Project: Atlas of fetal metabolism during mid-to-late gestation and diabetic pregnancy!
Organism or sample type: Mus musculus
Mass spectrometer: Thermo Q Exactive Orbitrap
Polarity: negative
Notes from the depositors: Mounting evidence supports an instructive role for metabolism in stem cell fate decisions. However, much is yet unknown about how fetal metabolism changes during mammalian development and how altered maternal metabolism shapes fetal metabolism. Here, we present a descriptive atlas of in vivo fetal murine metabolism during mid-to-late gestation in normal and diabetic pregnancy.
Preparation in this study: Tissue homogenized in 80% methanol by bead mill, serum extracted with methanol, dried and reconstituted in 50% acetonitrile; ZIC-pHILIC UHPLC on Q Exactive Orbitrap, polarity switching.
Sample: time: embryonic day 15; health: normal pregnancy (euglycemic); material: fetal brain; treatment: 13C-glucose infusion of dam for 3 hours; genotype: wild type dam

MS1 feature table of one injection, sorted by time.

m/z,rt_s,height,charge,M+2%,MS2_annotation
579.024,697,3.8e5,1,10,
129.018,697,3.4e5,-,-,
521.980,704,5.0e5,1,4,
543.948,704,3.3e5,1,14,
116.927,725,2.7e6,-,-,
194.904,725,1.6e6,-,-,
117.927,725,2.8e5,1,-,
195.904,729,2.3e5,-,-,
94.979,736,9.3e5,-,-,
172.956,736,2.5e5,-,-,
169.096,739,3.6e5,1,-,
145.096,743,4.4e6,1,-,
342.042,746,1.3e6,1,3,C11H13NNaO10-
191.018,749,2.0e6,-,-,
192.021,749,5.5e5,-,-,
193.025,749,4.9e5,-,-,
111.007,749,3.5e5,1,-,
320.060,752,6.0e7,1,3,C11H14NO10-
302.050,752,1.2e7,1,3,C11H12NO9-
182.962,752,9.7e6,-,-,
159.526,752,4.6e6,2,-,
641.128,752,2.4e6,1,9,C22H29N2O20-
240.050,752,1.2e6,1,1,
663.111,752,9.3e5,1,8,
216.050,752,8.0e5,1,-,
128.526,752,4.1e5,-,-,
146.044,752,3.3e5,1,-,
110.023,752,3.2e5,-,-,
419.985,755,8.7e5,1,4,
418.037,755,2.9e5,1,-,
364.024,766,2.2e5,1,-,
194.904,772,8.3e5,-,-,
173.103,783,4.5e6,1,1,
195.085,783,5.8e5,1,-,
131.081,783,3.1e5,1,-,
96.968,786,4.7e5,-,-,
172.956,789,3.9e5,-,-,
94.979,796,9.3e5,-,-,
449.103,813,2.7e5,1,10,
187.118,817,5.9e5,1,-,
